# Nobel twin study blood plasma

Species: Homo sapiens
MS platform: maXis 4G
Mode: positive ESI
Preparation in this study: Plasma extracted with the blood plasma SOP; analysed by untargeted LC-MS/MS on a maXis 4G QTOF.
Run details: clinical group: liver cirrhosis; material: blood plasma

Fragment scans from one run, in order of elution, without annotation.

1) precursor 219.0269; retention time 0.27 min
ms2 = [(82.942, 28.2), (85.027, 100.0), (85.083, 9.6), (86.062, 7.9), (159.030, 17.7), (159.065, 46.5), (160.031, 15.2), (162.052, 67.4), (167.905, 8.1), (177.062, 6.8), (178.028, 7.3), (191.953, 9.2), (195.069, 7.0), (219.028, 15.6)]

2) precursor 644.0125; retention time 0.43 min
ms2 = [(144.959, 7.3), (149.086, 7.3), (164.925, 8.1), (174.014, 13.7), (178.966, 7.9), (180.902, 7.5), (203.060, 8.5), (234.979, 10.6), (316.143, 8.8), (381.134, 8.8), (413.971, 7.9), (461.044, 8.5), (517.142, 9.8), (644.012, 100.0)]

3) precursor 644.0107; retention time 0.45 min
ms2 = [(164.916, 8.4), (203.050, 18.9), (204.065, 8.6), (226.044, 12.8), (234.981, 14.3), (266.040, 8.2), (306.995, 8.8), (345.115, 8.6), (365.934, 7.3), (366.071, 8.0), (426.023, 8.0), (426.972, 9.9), (478.028, 9.9), (644.014, 100.0)]

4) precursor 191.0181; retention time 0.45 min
ms2 = [(84.960, 7.8), (120.981, 7.8), (130.052, 7.0), (132.102, 100.0), (144.062, 11.6), (144.981, 8.7), (146.061, 16.9), (162.964, 7.8), (169.962, 7.4), (174.053, 10.8), (176.972, 7.4), (181.043, 9.7), (182.043, 7.4), (191.019, 10.4)]

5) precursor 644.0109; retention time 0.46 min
ms2 = [(174.018, 18.1), (202.987, 15.1), (203.054, 26.9), (207.048, 13.3), (270.933, 14.4), (338.122, 24.0), (342.073, 14.0), (349.931, 13.3), (424.672, 13.6), (446.972, 12.9), (477.980, 12.9), (511.002, 12.5), (615.832, 14.0), (644.008, 100.0)]

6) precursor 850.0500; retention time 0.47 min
ms2 = [(198.867, 9.7), (228.906, 8.2), (245.937, 20.7), (299.923, 12.7), (397.797, 8.7), (411.022, 8.3), (431.950, 10.2), (446.962, 8.3), (548.098, 9.4), (563.965, 9.9), (808.004, 100.0), (808.987, 20.0), (809.027, 17.0), (850.040, 27.1)]

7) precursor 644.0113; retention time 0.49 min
ms2 = [(105.952, 10.0), (166.860, 11.4), (176.065, 39.0), (226.049, 12.1), (246.051, 9.3), (276.011, 9.0), (318.972, 9.7), (356.066, 17.2), (368.042, 17.9), (443.009, 12.8), (468.961, 12.4), (504.888, 9.7), (632.901, 14.8), (644.017, 100.0)]

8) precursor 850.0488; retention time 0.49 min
ms2 = [(153.000, 8.3), (193.998, 6.9), (203.057, 11.9), (204.062, 7.1), (228.911, 10.0), (245.934, 8.3), (247.937, 10.0), (248.994, 6.3), (583.965, 6.5), (606.013, 7.3), (675.976, 16.0), (808.007, 100.0), (809.015, 16.9), (850.041, 10.4)]

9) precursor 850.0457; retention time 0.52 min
ms2 = [(170.104, 5.4), (176.068, 6.7), (185.944, 5.6), (227.936, 9.1), (245.933, 6.4), (299.920, 7.6), (391.937, 5.9), (414.773, 6.5), (597.922, 5.5), (675.985, 8.6), (808.006, 100.0), (809.008, 22.9), (810.006, 6.4), (850.043, 28.6)]

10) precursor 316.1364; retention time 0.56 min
ms2 = [(86.095, 11.7), (116.070, 6.8), (121.057, 13.0), (132.101, 14.0), (149.020, 6.8), (183.087, 10.6), (196.095, 20.5), (199.062, 5.9), (235.871, 6.0), (246.096, 5.9), (254.145, 7.2), (257.247, 16.6), (275.021, 5.7), (316.139, 100.0)]

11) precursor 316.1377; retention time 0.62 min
ms2 = [(143.028, 20.7), (183.914, 7.1), (196.095, 8.5), (196.954, 8.1), (201.059, 11.0), (238.022, 8.3), (240.012, 7.7), (273.979, 9.5), (280.109, 8.9), (288.035, 7.1), (298.140, 6.6), (299.256, 8.3), (314.115, 9.5), (316.140, 100.0)]

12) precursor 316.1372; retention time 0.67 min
ms2 = [(136.047, 9.7), (143.033, 15.9), (143.053, 11.6), (168.919, 8.6), (190.022, 11.9), (196.093, 38.8), (197.103, 11.6), (198.858, 9.4), (201.057, 10.2), (210.050, 12.4), (236.126, 8.4), (257.250, 8.9), (293.048, 10.5), (316.139, 100.0)]

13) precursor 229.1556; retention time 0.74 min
ms2 = [(84.959, 5.8), (85.028, 8.7), (128.103, 10.7), (158.970, 6.9), (159.031, 10.2), (167.073, 7.3), (167.993, 5.8), (177.034, 8.4), (186.955, 7.1), (187.997, 5.8), (188.994, 8.0), (204.973, 7.3), (214.123, 8.9), (229.152, 100.0)]

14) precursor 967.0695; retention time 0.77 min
ms2 = [(160.091, 10.8), (188.069, 11.6), (208.918, 10.8), (250.904, 14.6), (323.124, 11.0), (382.763, 10.5), (453.941, 9.9), (565.021, 10.5), (565.940, 9.7), (653.872, 9.7), (659.447, 13.8), (752.301, 11.9), (922.013, 100.0), (923.023, 32.9)]

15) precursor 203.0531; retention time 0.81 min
ms2 = [(84.959, 45.5), (97.969, 39.5), (118.943, 58.5), (136.954, 100.0), (141.959, 80.6), (145.014, 17.1), (145.067, 62.5), (148.978, 13.4), (159.969, 64.9), (160.972, 30.1), (160.997, 18.1), (181.040, 15.7), (197.016, 21.7), (203.054, 92.0)]

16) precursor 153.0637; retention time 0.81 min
ms2 = [(95.083, 8.8), (109.065, 8.8), (111.021, 14.7), (121.020, 17.8), (124.055, 9.0), (125.003, 16.1), (126.059, 5.6), (128.992, 11.9), (134.058, 9.9), (135.030, 10.7), (142.032, 10.7), (143.038, 12.1), (153.066, 100.0)]

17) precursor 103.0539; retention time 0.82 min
ms2 = [(84.959, 9.9), (103.054, 100.0)]

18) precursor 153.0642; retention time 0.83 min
ms2 = [(78.033, 10.4), (99.980, 9.6), (110.059, 6.9), (113.093, 9.4), (116.993, 7.9), (130.011, 8.4), (134.988, 4.3), (136.039, 4.8), (153.065, 100.0)]

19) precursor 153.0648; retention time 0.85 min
ms2 = [(78.999, 7.0), (92.902, 7.4), (93.055, 5.6), (108.986, 6.3), (125.016, 4.3), (131.873, 5.2), (134.983, 9.2), (136.045, 8.8), (153.067, 100.0)]

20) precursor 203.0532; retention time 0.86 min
ms2 = [(84.960, 58.8), (124.960, 15.4), (136.950, 26.5), (141.957, 64.6), (142.960, 14.2), (145.019, 18.1), (145.063, 50.4), (158.115, 27.3), (159.967, 100.0), (179.003, 31.5), (181.044, 15.0), (186.956, 15.0), (188.073, 23.8), (203.051, 55.4)]

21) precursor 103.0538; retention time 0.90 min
ms2 = [(84.959, 19.0), (103.054, 100.0)]

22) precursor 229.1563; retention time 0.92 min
ms2 = [(89.059, 14.9), (89.942, 11.8), (98.065, 10.8), (116.070, 10.5), (120.079, 15.2), (128.950, 12.7), (144.946, 18.0), (145.013, 10.5), (151.150, 13.0), (179.018, 9.9), (183.986, 13.6), (217.974, 10.2), (223.914, 10.8), (229.155, 100.0)]

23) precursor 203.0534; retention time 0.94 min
ms2 = [(84.960, 72.1), (113.962, 45.8), (118.942, 86.0), (132.975, 17.9), (136.954, 51.0), (141.959, 100.0), (144.992, 17.1), (145.049, 35.9), (145.065, 33.5), (159.969, 80.9), (163.033, 27.5), (177.984, 24.3), (188.072, 32.3), (203.051, 82.1)]

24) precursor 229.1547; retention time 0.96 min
ms2 = [(97.060, 12.5), (109.104, 14.2), (116.965, 10.3), (117.963, 12.5), (140.998, 13.2), (142.087, 22.8), (142.959, 13.9), (154.982, 12.5), (159.972, 13.2), (168.061, 11.7), (177.130, 12.8), (187.021, 16.4), (201.105, 24.2), (229.157, 100.0)]

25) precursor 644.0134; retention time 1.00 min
ms2 = [(291.072, 11.3), (292.073, 12.1), (302.907, 7.8), (339.033, 14.4), (395.776, 10.9), (430.993, 10.5), (459.046, 10.1), (521.829, 7.0), (583.905, 10.9), (586.259, 9.3), (602.856, 5.1), (610.023, 8.9), (625.059, 16.0), (644.011, 100.0)]

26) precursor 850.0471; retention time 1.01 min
ms2 = [(236.955, 5.7), (245.941, 5.6), (246.917, 6.5), (299.918, 5.6), (319.931, 11.4), (361.912, 4.1), (391.923, 4.2), (431.936, 6.5), (451.956, 5.4), (463.023, 4.3), (675.965, 5.7), (808.003, 100.0), (809.001, 20.9), (850.041, 12.9)]

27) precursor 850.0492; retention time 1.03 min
ms2 = [(144.023, 6.5), (228.909, 8.4), (319.933, 10.2), (364.937, 6.4), (481.026, 6.1), (522.324, 5.7), (548.499, 6.8), (563.965, 7.2), (565.973, 6.0), (807.923, 8.5), (808.002, 100.0), (809.004, 19.5), (809.998, 5.6), (850.052, 41.7)]

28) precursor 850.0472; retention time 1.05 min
ms2 = [(175.987, 10.2), (197.946, 7.3), (227.928, 8.9), (257.117, 7.6), (357.950, 6.8), (438.965, 7.1), (441.991, 9.9), (568.604, 7.1), (675.985, 15.3), (773.413, 7.1), (808.005, 100.0), (809.000, 25.7), (809.974, 7.1), (850.052, 13.4)]

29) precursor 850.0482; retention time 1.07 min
ms2 = [(129.047, 5.3), (184.915, 5.3), (212.913, 6.1), (289.048, 4.5), (319.933, 5.0), (329.986, 5.5), (408.961, 4.5), (448.453, 4.4), (543.949, 6.1), (647.073, 4.7), (675.973, 5.5), (808.001, 100.0), (809.000, 19.7), (850.045, 19.5)]

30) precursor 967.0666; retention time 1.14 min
ms2 = [(203.061, 9.6), (210.047, 14.1), (227.928, 10.5), (375.884, 10.8), (407.868, 9.9), (447.954, 11.4), (460.904, 10.5), (588.955, 14.1), (679.936, 12.6), (738.934, 10.8), (895.873, 12.0), (904.826, 11.7), (922.014, 100.0), (923.008, 14.4)]

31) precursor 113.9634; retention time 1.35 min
ms2 = [(97.065, 10.3), (108.956, 5.5), (113.963, 100.0)]

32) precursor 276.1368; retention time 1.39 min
ms2 = [(97.967, 20.9), (100.112, 91.2), (117.073, 16.5), (148.992, 17.7), (177.112, 14.5), (184.054, 65.0), (187.000, 15.3), (190.994, 13.3), (218.008, 14.5), (218.991, 19.7), (247.134, 14.5), (255.035, 16.1), (263.993, 15.7), (276.139, 100.0)]

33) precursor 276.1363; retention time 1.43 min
ms2 = [(100.113, 59.4), (120.080, 26.0), (132.063, 12.8), (132.941, 6.2), (137.131, 6.8), (139.028, 6.6), (184.054, 16.0), (186.065, 7.4), (191.090, 6.4), (233.041, 6.6), (258.106, 7.7), (260.113, 6.8), (271.886, 8.9), (276.137, 100.0)]

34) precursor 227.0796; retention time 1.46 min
ms2 = [(75.996, 19.3), (92.052, 16.5), (102.973, 23.9), (111.983, 14.2), (139.078, 17.0), (157.980, 17.9), (175.026, 14.2), (183.021, 18.8), (183.092, 14.7), (183.118, 17.0), (191.114, 19.7), (204.966, 14.7), (218.056, 15.1), (227.076, 100.0)]

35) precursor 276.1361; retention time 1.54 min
ms2 = [(100.113, 64.5), (101.115, 5.7), (132.057, 9.3), (133.049, 3.1), (141.010, 2.8), (148.075, 4.4), (158.994, 3.1), (184.053, 15.1), (186.053, 3.3), (197.176, 2.1), (208.995, 2.3), (220.076, 3.5), (276.136, 100.0)]

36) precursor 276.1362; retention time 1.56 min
ms2 = [(100.112, 60.4), (101.111, 3.3), (113.019, 3.3), (131.048, 8.0), (132.055, 2.7), (139.040, 2.6), (141.012, 3.5), (145.025, 2.7), (146.057, 2.8), (148.004, 2.6), (184.052, 15.3), (220.075, 11.4), (222.067, 3.0), (276.137, 100.0)]

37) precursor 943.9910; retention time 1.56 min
ms2 = [(157.019, 7.5), (175.036, 20.0), (224.025, 7.1), (225.066, 6.9), (259.114, 8.6), (296.963, 7.3), (324.974, 7.8), (331.013, 9.1), (390.093, 9.1), (425.034, 6.9), (632.973, 7.1), (680.990, 6.9), (704.976, 8.4), (943.999, 100.0)]

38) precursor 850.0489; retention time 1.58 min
ms2 = [(148.925, 7.9), (175.045, 10.4), (175.994, 11.1), (212.924, 7.4), (236.959, 6.9), (272.919, 6.4), (317.099, 6.5), (422.922, 6.5), (563.968, 16.6), (675.982, 26.1), (695.661, 6.7), (773.323, 6.5), (808.003, 100.0), (809.005, 15.4)]

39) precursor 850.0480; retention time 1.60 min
ms2 = [(182.093, 7.2), (207.931, 6.3), (236.964, 12.0), (245.940, 7.0), (252.917, 6.0), (299.921, 8.2), (359.943, 11.7), (541.116, 6.8), (657.094, 6.9), (808.002, 100.0), (809.000, 21.0), (809.069, 8.2), (810.008, 7.2), (850.038, 14.1)]

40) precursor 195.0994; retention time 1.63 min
ms2 = [(96.045, 63.0), (97.993, 46.3), (130.964, 57.4), (133.085, 96.3), (140.955, 98.2), (144.962, 75.9), (150.100, 51.9), (151.003, 44.4), (168.924, 66.7), (170.972, 61.1), (172.981, 57.4), (173.001, 57.4), (177.052, 100.0)]

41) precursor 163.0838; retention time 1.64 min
ms2 = [(121.100, 6.9), (121.968, 12.3), (123.110, 5.7), (136.077, 7.5), (139.987, 10.5), (144.032, 9.9), (144.990, 5.1), (145.046, 6.7), (146.013, 3.8), (152.997, 5.1), (158.009, 9.7), (163.084, 100.0)]

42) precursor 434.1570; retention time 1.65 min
ms2 = [(97.031, 7.5), (113.027, 6.5), (148.077, 11.8), (169.021, 6.7), (184.053, 100.0), (186.047, 35.3), (258.118, 7.2), (283.071, 6.5), (295.116, 9.5), (298.862, 7.0), (360.087, 10.8), (377.064, 7.3), (432.145, 7.7), (434.157, 47.6)]

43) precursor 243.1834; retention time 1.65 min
ms2 = [(77.005, 19.2), (85.029, 45.5), (88.043, 15.7), (97.968, 15.7), (102.091, 15.7), (123.116, 40.4), (174.020, 18.7), (187.000, 15.7), (199.091, 16.6), (202.010, 16.6), (212.914, 16.2), (218.019, 17.0), (219.106, 22.1), (243.184, 100.0)]

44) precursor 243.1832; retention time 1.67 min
ms2 = [(85.030, 57.2), (113.964, 30.6), (118.059, 27.8), (142.988, 24.4), (159.969, 62.8), (182.986, 29.4), (185.082, 32.8), (186.993, 27.8), (200.049, 35.5), (219.046, 22.8), (227.130, 26.7), (233.126, 26.1), (237.055, 34.4), (243.182, 100.0)]

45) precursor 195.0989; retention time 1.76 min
ms2 = [(100.074, 2.9), (110.010, 2.8), (113.965, 4.0), (124.099, 4.3), (124.115, 3.1), (137.058, 6.0), (154.070, 3.5), (161.091, 4.1), (165.026, 3.4), (169.126, 3.3), (172.973, 2.9), (174.974, 3.6), (180.098, 3.5), (195.101, 100.0)]

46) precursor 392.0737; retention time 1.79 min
ms2 = [(139.888, 8.5), (171.024, 10.8), (188.072, 9.5), (226.031, 37.1), (254.047, 9.5), (269.082, 13.9), (270.077, 11.0), (292.111, 10.4), (296.095, 14.9), (312.062, 15.9), (312.118, 69.3), (313.088, 9.7), (313.123, 8.9), (392.076, 100.0)]

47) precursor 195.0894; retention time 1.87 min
ms2 = [(99.002, 2.5), (135.043, 3.7), (138.066, 30.8), (139.074, 7.5), (143.975, 2.8), (149.109, 3.3), (154.999, 2.8), (159.976, 2.9), (166.952, 2.9), (173.978, 3.1), (177.045, 3.3), (185.060, 2.8), (187.059, 3.1), (195.091, 100.0)]

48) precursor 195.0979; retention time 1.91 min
ms2 = [(92.942, 6.9), (110.071, 7.1), (113.961, 4.3), (138.068, 12.8), (138.164, 6.1), (139.073, 4.8), (149.014, 9.1), (149.939, 2.6), (161.042, 9.7), (170.974, 7.4), (172.979, 14.3), (177.076, 9.1), (195.095, 100.0)]

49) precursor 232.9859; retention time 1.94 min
ms2 = [(84.958, 10.9), (125.987, 10.0), (139.982, 8.0), (143.994, 6.3), (153.026, 28.5), (154.946, 7.4), (162.020, 7.2), (165.006, 8.3), (185.003, 7.0), (197.083, 8.5), (199.151, 7.4), (217.061, 6.5), (222.948, 7.8), (232.985, 100.0)]

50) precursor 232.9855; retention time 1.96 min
ms2 = [(117.020, 6.5), (129.979, 7.7), (138.909, 6.9), (143.996, 6.7), (153.025, 9.8), (174.089, 5.2), (175.031, 6.4), (188.070, 7.1), (193.028, 6.7), (199.092, 6.5), (210.976, 10.2), (225.066, 6.2), (228.998, 6.4), (232.987, 100.0)]

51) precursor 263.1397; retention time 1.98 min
ms2 = [(120.081, 9.6), (131.005, 7.8), (132.009, 7.1), (132.969, 7.5), (157.075, 7.5), (166.085, 9.4), (169.088, 9.2), (172.989, 7.8), (187.104, 6.6), (218.995, 14.1), (226.134, 6.4), (248.216, 10.1), (252.014, 8.2), (263.140, 100.0)]

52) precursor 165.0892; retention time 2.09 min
ms2 = [(97.063, 16.8), (107.061, 13.1), (108.059, 11.2), (120.077, 19.2), (121.088, 5.1), (124.989, 17.8), (125.070, 13.5), (125.981, 13.1), (129.058, 15.0), (136.078, 22.9), (150.010, 21.5), (154.048, 22.9), (157.018, 18.2), (165.091, 100.0)]

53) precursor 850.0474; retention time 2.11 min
ms2 = [(225.934, 13.0), (227.932, 9.6), (228.906, 7.4), (245.935, 9.0), (299.925, 7.8), (319.931, 7.8), (339.938, 7.5), (359.941, 8.0), (431.947, 10.9), (543.956, 9.7), (808.007, 100.0), (809.005, 15.0), (810.006, 10.6), (850.052, 18.0)]

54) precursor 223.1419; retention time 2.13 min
ms2 = [(84.959, 7.2), (129.051, 7.5), (138.985, 8.1), (141.960, 18.6), (157.981, 11.5), (159.968, 14.0), (179.062, 10.6), (182.984, 7.9), (189.050, 9.1), (192.997, 8.8), (195.006, 10.4), (198.967, 8.8), (211.099, 11.1), (223.146, 100.0)]

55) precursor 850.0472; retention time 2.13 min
ms2 = [(165.973, 6.2), (301.077, 8.8), (403.222, 6.5), (431.946, 8.6), (675.983, 8.6), (694.002, 6.5), (709.152, 9.0), (721.840, 6.4), (808.012, 100.0), (808.354, 6.2), (808.999, 14.4), (809.993, 9.6), (844.613, 6.5), (850.059, 23.4)]

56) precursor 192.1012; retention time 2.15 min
ms2 = [(82.932, 9.7), (108.918, 9.2), (132.890, 8.0), (132.928, 8.9), (138.965, 9.2), (150.094, 23.4), (150.936, 13.8), (152.042, 12.3), (164.986, 7.7), (165.030, 8.0), (167.982, 7.2), (169.008, 7.5), (170.010, 7.7), (192.104, 100.0)]

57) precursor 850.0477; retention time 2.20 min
ms2 = [(152.039, 7.1), (167.937, 7.2), (190.949, 6.7), (217.084, 6.9), (245.934, 9.2), (248.911, 13.3), (451.948, 7.8), (471.548, 8.5), (547.960, 7.1), (675.984, 11.0), (683.525, 7.1), (807.997, 100.0), (808.995, 23.7), (850.052, 29.0)]

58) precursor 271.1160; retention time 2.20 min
ms2 = [(111.080, 12.4), (122.029, 13.7), (130.074, 10.8), (133.103, 13.4), (167.029, 10.5), (184.012, 12.7), (192.044, 10.8), (196.036, 10.5), (197.081, 16.7), (201.052, 13.1), (211.152, 12.1), (224.084, 19.6), (254.096, 100.0), (256.091, 10.5)]

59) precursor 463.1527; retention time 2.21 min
ms2 = [(214.034, 25.9), (214.062, 15.6), (223.064, 5.6), (233.114, 6.1), (286.168, 6.1), (293.824, 5.4), (294.212, 5.8), (334.941, 7.2), (337.866, 5.3), (339.139, 6.5), (368.327, 6.0), (446.154, 5.4), (460.261, 8.5), (463.152, 100.0)]

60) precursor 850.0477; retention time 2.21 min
ms2 = [(102.054, 7.2), (131.956, 8.3), (165.092, 7.2), (202.123, 9.3), (225.109, 7.2), (248.916, 18.1), (347.992, 7.4), (496.285, 7.7), (683.794, 8.5), (787.084, 9.0), (808.003, 100.0), (808.096, 9.0), (809.011, 16.5), (837.760, 7.7)]

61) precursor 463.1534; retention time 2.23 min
ms2 = [(135.117, 3.7), (214.031, 42.7), (214.970, 3.9), (223.069, 6.9), (232.850, 4.3), (246.135, 5.9), (256.077, 9.2), (273.928, 4.0), (319.100, 5.1), (390.070, 4.0), (425.218, 4.5), (460.255, 11.1), (461.229, 3.9), (463.153, 100.0)]

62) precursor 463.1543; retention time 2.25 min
ms2 = [(154.069, 2.5), (214.031, 34.4), (216.123, 2.8), (255.029, 2.1), (255.071, 2.4), (255.094, 2.0), (256.055, 2.4), (286.112, 2.1), (359.276, 2.3), (375.208, 2.4), (387.814, 2.4), (432.110, 3.0), (460.259, 8.2), (463.153, 100.0)]

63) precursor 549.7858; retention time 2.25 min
ms2 = [(110.067, 26.7), (115.958, 45.7), (132.988, 24.8), (159.093, 26.7), (229.031, 21.4), (229.918, 23.3), (324.137, 19.5), (348.978, 30.0), (420.110, 20.9), (434.936, 22.4), (507.502, 23.8), (526.988, 100.0), (545.976, 22.4), (549.785, 80.0)]

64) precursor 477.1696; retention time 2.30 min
ms2 = [(86.096, 45.8), (87.100, 4.0), (186.036, 2.2), (214.033, 40.6), (215.035, 7.8), (216.030, 3.0), (256.077, 5.2), (301.134, 2.2), (477.171, 100.0)]

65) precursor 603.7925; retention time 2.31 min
ms2 = [(88.038, 67.6), (120.079, 89.8), (169.061, 38.0), (206.890, 35.2), (263.117, 46.3), (271.143, 76.8), (302.096, 90.7), (329.095, 46.3), (392.120, 37.0), (445.250, 38.0), (498.131, 41.7), (574.292, 87.0), (574.343, 37.0), (603.789, 100.0)]

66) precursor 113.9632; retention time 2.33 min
ms2 = [(76.019, 3.1), (97.002, 5.3), (113.965, 100.0)]

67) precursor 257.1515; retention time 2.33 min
ms2 = [(130.061, 6.0), (131.073, 10.1), (139.032, 3.9), (141.028, 4.6), (166.043, 8.0), (167.021, 3.6), (167.048, 19.1), (169.046, 6.7), (238.099, 100.0), (239.101, 18.9), (240.097, 42.4), (257.151, 7.0)]

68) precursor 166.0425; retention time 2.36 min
ms2 = [(84.960, 42.1), (115.056, 13.5), (123.089, 18.7), (124.990, 12.5), (125.948, 12.1), (125.985, 29.3), (130.063, 12.1), (131.070, 16.8), (132.079, 11.7), (139.027, 13.2), (148.084, 9.5), (151.830, 13.5), (152.028, 17.9), (166.043, 100.0)]

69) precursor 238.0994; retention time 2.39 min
ms2 = [(84.960, 3.3), (131.073, 13.0), (139.028, 7.9), (151.029, 2.6), (163.942, 1.8), (165.089, 2.5), (166.041, 6.8), (167.045, 10.3), (168.055, 1.7), (184.973, 1.8), (185.119, 2.4), (221.127, 1.9), (222.081, 1.8), (238.101, 100.0)]

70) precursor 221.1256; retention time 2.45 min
ms2 = [(129.959, 7.9), (131.954, 5.9), (131.974, 4.5), (153.001, 7.7), (153.950, 4.5), (184.976, 4.8), (187.082, 7.1), (190.995, 4.6), (194.115, 13.7), (197.031, 4.9), (198.030, 6.1), (206.080, 10.5), (214.934, 4.6), (221.125, 100.0)]

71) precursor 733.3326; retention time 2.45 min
ms2 = [(120.081, 18.2), (159.075, 15.4), (175.113, 19.8), (185.056, 32.2), (242.076, 31.4), (320.130, 20.9), (332.198, 15.4), (372.181, 16.8), (446.257, 20.1), (561.180, 22.0), (574.297, 34.4), (640.982, 15.1), (645.307, 15.1), (733.332, 100.0)]

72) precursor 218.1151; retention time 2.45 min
ms2 = [(93.066, 4.4), (111.044, 5.5), (134.988, 5.9), (136.931, 7.2), (143.015, 4.4), (157.015, 4.7), (170.972, 4.9), (171.067, 4.4), (174.094, 4.5), (178.115, 5.4), (188.106, 5.2), (197.015, 10.9), (212.945, 5.2), (218.117, 100.0)]

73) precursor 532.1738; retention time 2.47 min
ms2 = [(197.078, 8.6), (209.025, 8.2), (221.109, 100.0), (247.119, 13.3), (267.071, 7.9), (269.078, 13.3), (308.174, 20.6), (356.095, 9.8), (356.147, 32.2), (358.142, 8.9), (368.995, 9.1), (507.494, 10.1), (510.512, 8.2), (532.177, 72.0)]

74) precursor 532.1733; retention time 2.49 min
ms2 = [(178.064, 5.8), (221.079, 6.0), (221.108, 100.0), (222.111, 26.0), (247.122, 22.4), (248.126, 6.0), (269.075, 8.5), (308.175, 9.5), (356.140, 16.0), (363.694, 5.6), (411.019, 5.8), (484.213, 8.2), (507.501, 7.3), (532.178, 93.7)]

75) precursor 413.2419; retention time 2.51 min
ms2 = [(165.024, 7.0), (189.004, 7.5), (190.966, 7.5), (213.018, 6.6), (218.115, 100.0), (219.068, 10.0), (219.120, 19.6), (232.974, 7.0), (245.045, 7.9), (253.083, 7.2), (300.018, 7.2), (314.042, 7.2), (329.067, 7.7), (336.801, 7.9)]

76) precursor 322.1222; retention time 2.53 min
ms2 = [(162.018, 15.9), (171.140, 17.4), (172.094, 12.6), (175.030, 13.0), (177.048, 48.9), (182.998, 16.3), (184.971, 17.4), (205.051, 17.4), (246.073, 13.0), (259.989, 14.1), (274.061, 13.0), (275.939, 14.4), (285.123, 13.3), (322.126, 100.0)]

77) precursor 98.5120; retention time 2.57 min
ms2 = [(82.064, 14.0), (87.004, 41.5), (87.029, 15.7), (96.010, 100.0)]

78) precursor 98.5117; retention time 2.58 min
ms2 = [(78.000, 59.3), (87.004, 62.7), (90.949, 84.8), (96.012, 100.0)]

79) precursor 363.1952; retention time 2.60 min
ms2 = [(86.096, 100.0), (87.106, 12.6), (114.104, 13.0), (130.064, 26.5), (132.104, 40.1), (159.043, 13.3), (159.091, 50.0), (169.142, 13.9), (222.091, 13.3), (246.864, 14.2), (251.120, 15.1), (305.236, 13.9), (309.186, 13.3), (328.223, 12.6)]

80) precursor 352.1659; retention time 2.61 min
ms2 = [(120.081, 86.2), (130.065, 4.3), (146.061, 5.5), (159.092, 10.4), (188.071, 38.6), (189.075, 5.9), (205.098, 46.6), (206.098, 6.9), (334.160, 2.9), (352.168, 100.0)]

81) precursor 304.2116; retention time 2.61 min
ms2 = [(84.091, 6.4), (84.961, 9.5), (85.030, 7.0), (119.090, 6.4), (125.099, 7.5), (142.094, 8.6), (145.052, 13.0), (147.082, 7.9), (161.123, 9.3), (235.951, 7.5), (245.034, 6.4), (266.923, 7.0), (286.965, 6.8), (304.215, 100.0)]

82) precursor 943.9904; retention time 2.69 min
ms2 = [(171.118, 9.4), (226.120, 11.8), (244.144, 11.3), (248.072, 11.3), (270.131, 10.7), (381.875, 9.6), (470.130, 9.9), (481.215, 11.3), (511.012, 11.5), (511.170, 10.2), (524.399, 14.5), (563.313, 9.9), (585.759, 11.8), (943.992, 100.0)]

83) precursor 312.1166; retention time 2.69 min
ms2 = [(115.044, 7.2), (186.986, 10.5), (195.092, 19.6), (196.079, 6.2), (203.067, 6.6), (221.107, 55.0), (223.983, 6.8), (227.067, 6.8), (232.100, 6.4), (238.908, 6.8), (264.151, 36.9), (288.973, 6.6), (303.137, 6.1), (312.120, 100.0)]

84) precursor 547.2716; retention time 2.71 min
ms2 = [(84.079, 32.9), (115.960, 41.0), (129.102, 100.0), (197.129, 30.2), (488.797, 25.7), (512.741, 34.7), (518.733, 25.7), (526.492, 29.7), (526.986, 90.1), (534.024, 32.4), (538.261, 37.8), (542.761, 33.8), (543.010, 67.1), (547.268, 43.7)]

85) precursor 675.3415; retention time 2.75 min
ms2 = [(84.080, 62.1), (120.080, 35.4), (129.102, 100.0), (159.090, 20.0), (185.095, 26.2), (200.124, 20.0), (225.891, 24.1), (235.115, 20.5), (297.957, 22.1), (332.208, 20.5), (412.196, 22.1), (466.114, 26.2), (609.310, 28.2), (672.329, 24.1)]

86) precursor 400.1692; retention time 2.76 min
ms2 = [(158.117, 3.5), (178.065, 3.8), (221.109, 54.6), (222.109, 14.0), (228.989, 2.0), (247.123, 5.9), (269.074, 9.8), (270.083, 2.2), (327.186, 1.9), (338.898, 1.9), (352.204, 19.7), (353.205, 4.2), (398.136, 2.3), (400.171, 100.0)]

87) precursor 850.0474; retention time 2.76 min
ms2 = [(245.932, 14.5), (246.921, 10.6), (314.199, 10.1), (316.830, 10.2), (325.827, 9.5), (378.756, 8.3), (385.018, 9.4), (675.987, 10.6), (729.867, 9.7), (744.766, 9.0), (807.993, 100.0), (809.004, 24.0), (847.409, 10.2), (850.035, 11.0)]

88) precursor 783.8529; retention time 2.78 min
ms2 = [(129.103, 69.0), (130.102, 13.6), (134.040, 14.2), (195.112, 16.8), (210.017, 15.1), (213.090, 19.4), (226.118, 16.5), (337.147, 18.3), (409.213, 23.5), (485.230, 13.3), (581.130, 13.9), (640.292, 21.4), (782.078, 16.8), (783.851, 100.0)]

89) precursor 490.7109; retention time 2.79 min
ms2 = [(110.074, 10.4), (130.065, 12.3), (159.092, 9.3), (185.064, 9.1), (271.017, 8.5), (282.047, 9.5), (314.119, 8.7), (334.872, 11.2), (398.947, 8.7), (403.951, 10.4), (428.229, 9.5), (434.162, 19.5), (454.130, 9.7), (490.715, 100.0)]

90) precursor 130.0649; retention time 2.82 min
ms2 = [(103.993, 6.0), (104.008, 5.3), (110.978, 5.2), (111.970, 3.8), (113.058, 6.6), (130.065, 100.0)]

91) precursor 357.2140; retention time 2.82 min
ms2 = [(123.116, 37.2), (132.101, 13.5), (143.096, 25.5), (169.111, 16.0), (177.009, 15.1), (202.105, 24.6), (216.127, 45.2), (217.125, 14.5), (239.130, 17.2), (250.156, 72.3), (263.149, 13.8), (355.147, 17.2), (355.195, 15.7), (357.212, 100.0)]
